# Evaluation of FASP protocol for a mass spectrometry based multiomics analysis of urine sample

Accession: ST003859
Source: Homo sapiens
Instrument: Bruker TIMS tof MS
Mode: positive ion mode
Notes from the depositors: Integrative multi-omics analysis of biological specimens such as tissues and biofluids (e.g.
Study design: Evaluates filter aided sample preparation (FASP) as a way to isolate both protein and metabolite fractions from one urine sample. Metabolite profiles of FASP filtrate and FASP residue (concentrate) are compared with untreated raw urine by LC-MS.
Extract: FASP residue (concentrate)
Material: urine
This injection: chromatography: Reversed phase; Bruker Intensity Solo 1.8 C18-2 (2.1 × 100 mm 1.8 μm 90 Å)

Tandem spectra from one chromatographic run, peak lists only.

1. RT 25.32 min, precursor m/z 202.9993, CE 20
56.9632 : 100
70.9563 : 50

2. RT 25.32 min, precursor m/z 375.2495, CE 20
82.0626 : 10
165.1369 : 2
169.0213 : 2
227.8515 : 2
375.2494 : 100

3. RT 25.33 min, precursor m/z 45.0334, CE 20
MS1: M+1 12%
43.0185 : 100

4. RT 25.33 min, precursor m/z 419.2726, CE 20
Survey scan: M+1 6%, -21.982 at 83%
182.9801 : 92
198.9232 : 17
251.8370 : 17
299.1850 : 36
347.8391 : 66
359.2677 : 81
391.7390 : 17
419.2734 : 100

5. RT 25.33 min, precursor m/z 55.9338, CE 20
43.4268 : 12
55.9342 : 100

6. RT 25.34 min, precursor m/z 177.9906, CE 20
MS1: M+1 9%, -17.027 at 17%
56.9428 : 100
69.6346 : 36
80.1448 : 36
131.0003 : 84
131.5382 : 36

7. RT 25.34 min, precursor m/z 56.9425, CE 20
43.1869 : 100
55.4198 : 100

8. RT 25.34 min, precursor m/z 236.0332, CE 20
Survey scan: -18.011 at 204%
82.3349 : 24
109.0645 : 68
149.0137 : 100

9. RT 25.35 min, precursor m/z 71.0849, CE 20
55.9347 : 100
66.6122 : 9

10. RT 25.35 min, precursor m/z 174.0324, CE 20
44.9911 : 100
105.5523 : 25
111.6846 : 25
120.2855 : 25
156.3656 : 25

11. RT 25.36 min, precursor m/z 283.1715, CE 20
45.0328 : 85
45.0406 : 39
52.4285 : 9
55.0533 : 100
57.0699 : 47
69.0679 : 42
70.9553 : 43
83.0982 : 32
91.7962 : 35
115.0945 : 19
166.1642 : 50
174.9846 : 70
199.0433 : 46

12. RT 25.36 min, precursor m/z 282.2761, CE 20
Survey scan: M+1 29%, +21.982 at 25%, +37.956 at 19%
45.0328 : 100
56.0571 : 45
93.0686 : 38
137.1305 : 43
137.9469 : 36
158.9678 : 16
181.1605 : 21
221.0391 : 27
221.2207 : 9

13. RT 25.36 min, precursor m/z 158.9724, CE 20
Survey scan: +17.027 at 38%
56.9417 : 100
90.9475 : 29

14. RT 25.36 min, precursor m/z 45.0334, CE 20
44.6534 : 100

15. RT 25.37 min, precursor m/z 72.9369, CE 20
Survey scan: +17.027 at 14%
55.9333 : 100

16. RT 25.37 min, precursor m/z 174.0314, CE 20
41.9481 : 100
87.6668 : 100
133.5504 : 100
149.8047 : 100

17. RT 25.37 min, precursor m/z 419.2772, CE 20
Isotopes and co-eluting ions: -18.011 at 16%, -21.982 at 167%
74.9361 : 43
119.9547 : 43
172.8020 : 43
372.1464 : 43
419.2831 : 100

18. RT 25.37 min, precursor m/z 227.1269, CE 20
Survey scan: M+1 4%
45.0324 : 100

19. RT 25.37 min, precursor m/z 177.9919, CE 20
55.9346 : 100
84.2253 : 26
146.3012 : 26
156.0238 : 26

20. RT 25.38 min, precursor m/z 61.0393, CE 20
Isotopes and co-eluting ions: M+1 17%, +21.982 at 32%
46.9422 : 100
58.8770 : 100

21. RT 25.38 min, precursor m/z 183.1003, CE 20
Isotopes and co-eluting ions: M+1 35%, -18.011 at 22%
42.1438 : 17
45.0323 : 92
63.4526 : 17
78.6017 : 17
99.0027 : 17
138.9608 : 100

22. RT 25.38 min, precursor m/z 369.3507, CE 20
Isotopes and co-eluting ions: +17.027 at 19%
43.0527 : 100
57.0688 : 72
86.1047 : 73
122.0676 : 49
353.1809 : 54
369.3488 : 69

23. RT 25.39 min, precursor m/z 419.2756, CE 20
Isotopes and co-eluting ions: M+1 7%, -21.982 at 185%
97.9841 : 8
232.0049 : 37
269.2461 : 38
277.8598 : 28
285.0070 : 14
303.9802 : 33
337.9016 : 44
359.8516 : 21
419.2749 : 100

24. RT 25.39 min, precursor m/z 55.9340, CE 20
55.9337 : 100

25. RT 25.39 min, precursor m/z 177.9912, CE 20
49.5888 : 20
55.9336 : 100

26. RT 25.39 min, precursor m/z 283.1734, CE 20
45.0336 : 100
47.5407 : 8
55.0540 : 34
56.9419 : 36
57.0707 : 98
59.0487 : 31
66.1665 : 8
69.0690 : 45
81.0702 : 66
89.0572 : 44
111.1137 : 39
121.0976 : 15
136.1201 : 36
142.9764 : 41

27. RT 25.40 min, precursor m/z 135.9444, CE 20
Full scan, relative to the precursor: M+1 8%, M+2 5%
79.1461 : 100
90.8472 : 100
101.3387 : 100

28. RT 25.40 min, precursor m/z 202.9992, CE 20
64.5124 : 12
72.9375 : 100
114.9829 : 63

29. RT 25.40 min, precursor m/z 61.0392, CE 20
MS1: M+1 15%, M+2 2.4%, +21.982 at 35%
60.9849 : 100

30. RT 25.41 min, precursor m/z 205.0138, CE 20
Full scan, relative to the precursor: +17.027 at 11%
54.1241 : 21
71.5866 : 21
72.9357 : 49
74.9623 : 86
109.5884 : 21
130.0643 : 100

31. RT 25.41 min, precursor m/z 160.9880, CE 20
44.7743 : 17
46.5639 : 17
56.9419 : 89
71.9571 : 100
132.7234 : 17

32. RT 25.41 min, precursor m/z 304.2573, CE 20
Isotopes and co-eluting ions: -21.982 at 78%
117.0117 : 70
132.9048 : 100
183.9660 : 81
202.9687 : 78

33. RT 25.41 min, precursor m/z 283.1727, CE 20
44.0153 : 37
45.0335 : 49
45.0397 : 70
54.2525 : 12
55.0537 : 100
57.0698 : 47
93.7615 : 9
95.0868 : 23
96.3820 : 9
101.5508 : 9
125.1362 : 30
163.0251 : 40
164.9170 : 33
224.2361 : 27

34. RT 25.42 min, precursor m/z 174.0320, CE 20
40.9713 : 100
67.0053 : 14
73.2639 : 14
88.7532 : 14
114.9589 : 71
141.6956 : 14

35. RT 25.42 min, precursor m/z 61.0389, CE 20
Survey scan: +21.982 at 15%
48.4619 : 100

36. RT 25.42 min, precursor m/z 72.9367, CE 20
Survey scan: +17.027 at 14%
47.4454 : 27
55.2281 : 27
55.9345 : 100
60.5017 : 27
68.3240 : 27

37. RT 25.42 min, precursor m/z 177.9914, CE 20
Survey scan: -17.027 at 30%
43.3523 : 22
72.9370 : 100
87.4785 : 22

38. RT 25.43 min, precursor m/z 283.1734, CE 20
41.0372 : 30
44.0121 : 24
45.0338 : 100
55.0540 : 28
69.0702 : 27
81.0408 : 13
89.0597 : 25
112.5400 : 5
113.7169 : 5
124.1202 : 32
149.7278 : 5
180.0012 : 18
195.9663 : 24
247.2443 : 23

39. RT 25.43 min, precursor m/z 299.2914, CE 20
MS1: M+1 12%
45.0343 : 65
58.0788 : 68
61.0270 : 83
80.9460 : 16
93.0671 : 100
177.9344 : 67
193.9314 : 62
268.2744 : 14

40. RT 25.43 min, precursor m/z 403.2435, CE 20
55.0544 : 60
208.8953 : 16
221.8746 : 29
289.8763 : 34
403.2417 : 100

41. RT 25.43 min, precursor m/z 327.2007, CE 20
43.0184 : 56
45.0325 : 48
55.9323 : 8
57.0701 : 100
133.0836 : 45
171.9824 : 35
183.1015 : 36
190.9427 : 29
223.9652 : 35
269.2378 : 60
311.0116 : 8

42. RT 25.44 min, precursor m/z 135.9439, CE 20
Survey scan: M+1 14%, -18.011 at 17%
60.9919 : 100
61.9752 : 19
75.6672 : 19
80.1139 : 19
86.3094 : 19

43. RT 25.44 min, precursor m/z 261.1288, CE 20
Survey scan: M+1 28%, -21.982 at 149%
55.9336 : 37
72.0794 : 78
159.9508 : 46
188.2007 : 11
252.9557 : 11
261.1301 : 100

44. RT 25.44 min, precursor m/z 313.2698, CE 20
55.9335 : 92
57.0335 : 100
64.8588 : 22
197.9844 : 22
198.6440 : 22

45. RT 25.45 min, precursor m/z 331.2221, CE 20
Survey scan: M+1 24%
77.9676 : 11
81.0694 : 64
90.9494 : 54
130.9765 : 38
140.9130 : 65
150.9109 : 21
156.0203 : 61
168.9228 : 81
178.9188 : 55
181.9168 : 52
184.8436 : 20
208.0025 : 35
209.9672 : 46
331.2213 : 100

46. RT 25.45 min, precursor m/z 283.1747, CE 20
41.0388 : 20
43.0174 : 26
43.0544 : 29
45.0331 : 100
57.0700 : 17
83.0838 : 20
100.4010 : 3
103.8444 : 3
133.9834 : 15
209.1868 : 16

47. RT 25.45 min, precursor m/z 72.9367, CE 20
55.9337 : 100
72.9400 : 15

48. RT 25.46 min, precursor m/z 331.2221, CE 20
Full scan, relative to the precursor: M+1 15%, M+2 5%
42.0021 : 21
55.9335 : 12
57.0706 : 100
72.9373 : 20
103.9504 : 16
130.9780 : 26
168.9237 : 13
194.9424 : 12
209.9627 : 21
227.1189 : 11
239.2408 : 14
288.0266 : 12
313.2724 : 9
331.2210 : 40

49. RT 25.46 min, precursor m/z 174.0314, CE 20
55.9361 : 100
102.9367 : 25
129.8707 : 25

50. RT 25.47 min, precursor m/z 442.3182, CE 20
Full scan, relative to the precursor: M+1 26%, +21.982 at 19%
45.0332 : 100
46.0367 : 43
89.0638 : 15
95.1163 : 10
121.0741 : 31
153.8445 : 10
157.9538 : 10
165.0882 : 78
291.2296 : 51
296.9253 : 39
365.8807 : 40
375.8760 : 10

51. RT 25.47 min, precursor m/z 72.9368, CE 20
60.9242 : 100

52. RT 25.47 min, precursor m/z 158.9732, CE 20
55.9337 : 61
56.9426 : 100
56.9653 : 66
108.9772 : 11
136.9758 : 31

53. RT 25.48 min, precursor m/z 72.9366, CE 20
42.9620 : 32
55.9337 : 100

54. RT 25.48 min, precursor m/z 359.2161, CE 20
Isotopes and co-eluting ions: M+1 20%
89.9394 : 29
109.1018 : 54
151.8799 : 100
218.8922 : 54
266.9214 : 76
269.8935 : 36
325.2234 : 13
352.1267 : 13

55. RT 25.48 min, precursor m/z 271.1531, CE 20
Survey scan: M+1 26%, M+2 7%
43.0546 : 100
45.0333 : 85
46.0367 : 84
71.9284 : 54
120.9503 : 52
121.0628 : 48
195.1001 : 39

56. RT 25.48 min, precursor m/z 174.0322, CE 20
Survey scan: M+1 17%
135.9716 : 100

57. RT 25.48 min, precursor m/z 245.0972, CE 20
57.0701 : 100
71.0875 : 73
119.6141 : 9
209.8743 : 62
232.5564 : 9

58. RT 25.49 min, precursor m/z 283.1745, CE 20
43.0524 : 21
43.0622 : 34
44.7953 : 6
45.0338 : 100
47.3053 : 10
55.0538 : 42
73.0284 : 23
89.2492 : 6
116.9931 : 27
121.6873 : 13
133.0843 : 22
162.9907 : 22
181.0110 : 21
212.1990 : 18

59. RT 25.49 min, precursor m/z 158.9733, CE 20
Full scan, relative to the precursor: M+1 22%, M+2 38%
56.9410 : 100

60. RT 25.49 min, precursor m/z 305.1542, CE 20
53.0380 : 100
83.0207 : 72
183.8513 : 98
229.9726 : 18
305.1524 : 28

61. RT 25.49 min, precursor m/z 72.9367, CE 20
55.9338 : 100

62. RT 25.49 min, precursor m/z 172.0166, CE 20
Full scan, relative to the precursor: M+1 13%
90.6795 : 100
157.9893 : 100

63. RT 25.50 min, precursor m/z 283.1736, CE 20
43.0550 : 96
44.0139 : 52
45.0331 : 100
48.5802 : 8
56.9407 : 51
57.0751 : 37
59.0487 : 34
66.6507 : 8
83.0832 : 9
108.0804 : 41
111.0793 : 50
114.0928 : 55
265.2523 : 31

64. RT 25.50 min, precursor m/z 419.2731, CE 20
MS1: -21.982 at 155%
112.0483 : 88
312.2990 : 100
358.2699 : 74
419.2753 : 88

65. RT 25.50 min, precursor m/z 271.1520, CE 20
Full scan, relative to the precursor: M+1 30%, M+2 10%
48.2093 : 88
70.0722 : 100
91.3355 : 23
173.4100 : 19
190.3002 : 19
203.9372 : 69
210.3437 : 19
236.3057 : 19
254.2527 : 96

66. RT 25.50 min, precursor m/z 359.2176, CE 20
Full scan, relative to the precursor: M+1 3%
56.0535 : 15
67.0539 : 100
72.0848 : 15
359.2169 : 85

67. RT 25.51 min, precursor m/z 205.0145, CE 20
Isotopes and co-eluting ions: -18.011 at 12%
96.0028 : 29
106.9407 : 81
125.1886 : 29
177.0616 : 100
183.7425 : 29

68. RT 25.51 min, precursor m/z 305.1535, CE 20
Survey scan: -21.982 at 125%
79.0525 : 89
130.9585 : 87
185.9313 : 63
263.9037 : 100

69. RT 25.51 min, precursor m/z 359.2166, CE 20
60.0892 : 16
137.0017 : 16
188.0800 : 16
203.9152 : 49
209.9361 : 22
295.9210 : 16
304.1138 : 36
314.9352 : 100
359.2163 : 84

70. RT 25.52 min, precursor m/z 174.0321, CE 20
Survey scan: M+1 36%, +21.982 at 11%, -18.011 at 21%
55.9336 : 32
61.0187 : 18
71.0851 : 68
157.0994 : 100

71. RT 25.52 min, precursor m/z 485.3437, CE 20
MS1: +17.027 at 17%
45.0354 : 100
71.0884 : 44
121.0656 : 58
134.0904 : 74
271.1526 : 39
299.0901 : 16
315.1806 : 63
360.2126 : 47
366.2881 : 84
371.9091 : 40
383.8933 : 86
407.9026 : 33

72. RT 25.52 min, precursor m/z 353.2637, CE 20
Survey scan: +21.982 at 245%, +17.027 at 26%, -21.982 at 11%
57.0701 : 100
94.0715 : 28
171.9822 : 81
312.9277 : 83
327.1617 : 45
353.2688 : 77

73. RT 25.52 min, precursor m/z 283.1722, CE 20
41.0388 : 25
41.9431 : 5
45.0338 : 54
45.7990 : 10
55.0540 : 100
57.0700 : 29
69.0691 : 67
72.9349 : 24
84.0953 : 37
89.0615 : 18
125.1320 : 21
127.1127 : 22
204.0526 : 23
241.1574 : 16

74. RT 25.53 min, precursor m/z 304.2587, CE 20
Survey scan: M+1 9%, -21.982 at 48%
80.9489 : 100
147.1160 : 67
227.9274 : 21
237.8732 : 76
256.9935 : 71

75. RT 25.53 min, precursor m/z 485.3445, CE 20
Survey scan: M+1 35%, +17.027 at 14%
45.0343 : 86
46.0365 : 69
57.0700 : 78
71.0862 : 100
133.0589 : 60
133.0838 : 75
283.8692 : 62
291.2276 : 32
359.2043 : 80
364.8277 : 32
382.0050 : 32
447.1323 : 52
460.7467 : 80
468.8663 : 14

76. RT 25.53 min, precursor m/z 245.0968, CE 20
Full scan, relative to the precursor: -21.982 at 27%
61.0406 : 100
88.6585 : 20
132.7778 : 20
152.6207 : 20

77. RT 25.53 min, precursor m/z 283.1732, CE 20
45.0346 : 100
55.0181 : 89
55.0541 : 43
56.9337 : 63
69.0694 : 50
71.0858 : 54
83.0857 : 53
89.0572 : 39
128.1069 : 76
137.1673 : 12
162.9926 : 54
163.1494 : 29
207.5266 : 12
245.0247 : 45

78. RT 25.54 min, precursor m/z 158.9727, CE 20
56.9439 : 100
78.1703 : 22
142.2462 : 22
150.0896 : 22

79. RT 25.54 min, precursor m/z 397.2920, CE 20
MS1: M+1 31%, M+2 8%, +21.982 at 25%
44.0161 : 9
45.0329 : 100
57.0688 : 23
73.0269 : 43
89.0600 : 61
117.0685 : 49
211.9491 : 23
227.1236 : 59
254.8993 : 46
271.1523 : 35
279.8634 : 60
299.9908 : 37
333.2517 : 28
361.9921 : 34

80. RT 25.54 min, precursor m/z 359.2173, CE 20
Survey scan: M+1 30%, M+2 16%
152.9724 : 83
235.9386 : 26
338.9305 : 26
359.2192 : 100

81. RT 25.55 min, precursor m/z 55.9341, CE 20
55.9336 : 100

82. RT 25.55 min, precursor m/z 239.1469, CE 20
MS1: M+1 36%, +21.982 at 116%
45.0330 : 100
55.9324 : 24
134.9871 : 21
177.9870 : 36

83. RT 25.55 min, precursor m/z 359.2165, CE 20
57.0333 : 100
178.0101 : 21
211.8761 : 21
300.0043 : 67

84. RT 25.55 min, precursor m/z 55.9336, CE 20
55.9342 : 100

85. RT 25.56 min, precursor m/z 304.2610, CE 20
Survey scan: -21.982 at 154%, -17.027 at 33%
61.0382 : 98
104.0672 : 20
132.0471 : 20
237.8718 : 100

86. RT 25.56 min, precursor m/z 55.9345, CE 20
51.3012 : 19
55.9341 : 100

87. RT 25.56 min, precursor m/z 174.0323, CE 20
41.0551 : 100
42.5037 : 24
65.5797 : 24
151.2974 : 24

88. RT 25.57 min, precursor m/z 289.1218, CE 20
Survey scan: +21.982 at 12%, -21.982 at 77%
55.9336 : 71
228.9294 : 100
289.1258 : 71

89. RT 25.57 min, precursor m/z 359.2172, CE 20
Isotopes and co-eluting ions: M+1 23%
41.0388 : 100
49.0788 : 15
198.0331 : 15
359.2192 : 51

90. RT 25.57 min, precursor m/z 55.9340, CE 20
55.9345 : 100

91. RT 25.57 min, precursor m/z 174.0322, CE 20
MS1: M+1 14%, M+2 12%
40.9705 : 100
62.8219 : 21
